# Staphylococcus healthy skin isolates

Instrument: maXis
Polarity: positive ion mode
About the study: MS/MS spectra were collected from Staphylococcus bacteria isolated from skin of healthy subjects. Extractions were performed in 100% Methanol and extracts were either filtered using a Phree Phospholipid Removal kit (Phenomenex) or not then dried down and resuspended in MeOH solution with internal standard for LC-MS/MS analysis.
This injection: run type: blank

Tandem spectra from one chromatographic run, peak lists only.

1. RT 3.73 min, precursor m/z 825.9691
strong (>30%): 825.9749
medium (5-30%): 171.9558 229.9138 263.8976 268.0000 272.9443 320.8191 348.9628 355.9144 385.9586 386.9906 433.9266 444.7377 452.9476 467.9258 471.9239 476.9495 483.0475 484.1340 487.9132 489.9055 501.0116 530.9352 581.9501 585.9330 621.0106 629.9088 635.9628 641.0521 693.9487 694.9786 695.9385 696.8336 700.3153 788.4282 791.6350

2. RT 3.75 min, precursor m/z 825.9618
strong (>30%): 825.9513
medium (5-30%): 219.1000 228.8785 245.8644 245.9082 256.9139 263.9097 264.8876 275.9228 288.9468 297.9359 312.1396 339.9081 355.9249 357.9049 368.7320 429.2507 433.9616 451.9269 462.3701 468.9324 472.9163 500.0791 520.9397 576.8116 581.9263 581.9568 583.9234 616.9749 621.3280 623.0195 657.9537 747.0034 774.8934 822.0319 824.2010

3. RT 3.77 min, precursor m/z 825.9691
strong (>30%): 825.9703
medium (5-30%): 174.0033 219.1122 229.8979 230.0997 245.8946 251.0605 266.8818 307.9218 337.8954 356.9080 357.9174 358.9093 359.8991 368.0162 402.6970 449.8795 451.7625 475.1811 502.9608 561.9029 579.9477 581.8542 581.9244 582.9315 583.9407 584.8932 600.8326 607.9502 644.0277 695.9382 779.8249 781.0506 783.7416 817.7837 823.0334

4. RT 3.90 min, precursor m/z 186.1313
strong (>30%): 163.1142 186.1319
medium (5-30%): 89.0607 95.0209 96.0798 128.0959 128.9520 130.1541 135.0914 141.0860 145.9651 147.0753 164.1140 175.0659 181.1259 181.9441 182.1228

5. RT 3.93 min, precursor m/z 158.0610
strong (>30%): 158.0612
medium (5-30%): 156.9945 158.0870 158.1545

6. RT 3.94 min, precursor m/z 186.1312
strong (>30%): 163.1141 186.1315
medium (5-30%): 125.0645 127.0967 145.1094 149.1311 163.9620 167.1354 181.0612 181.1231 181.9556
weak (<5%): 161.9663

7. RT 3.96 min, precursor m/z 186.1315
strong (>30%): 163.1163 186.1307
medium (5-30%): 77.0061 127.0956 139.1276 145.1064 167.1262 181.1168 182.1223 183.1291

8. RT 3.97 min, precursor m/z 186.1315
strong (>30%): 163.1170 186.1278
medium (5-30%): 121.1642 134.8661 157.1325 179.9530 181.1239 181.8741

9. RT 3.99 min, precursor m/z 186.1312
strong (>30%): 163.1183 164.1180 175.0834 181.1306 186.1326
medium (5-30%): 111.0462 119.9820 133.9643 145.1086 147.0851 163.0804 167.1550 180.0154
weak (<5%): 127.0823

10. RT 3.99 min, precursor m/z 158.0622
strong (>30%): 158.0608
medium (5-30%): 104.0073 115.9605 130.0643 135.0482

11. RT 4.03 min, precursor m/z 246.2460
strong (>30%): 246.2441
medium (5-30%): 147.0610 185.2210 213.0030 222.9755
weak (<5%): 142.0124

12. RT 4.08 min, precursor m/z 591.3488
strong (>30%): 278.1910
medium (5-30%): 233.1333 279.1935
weak (<5%): 205.0975
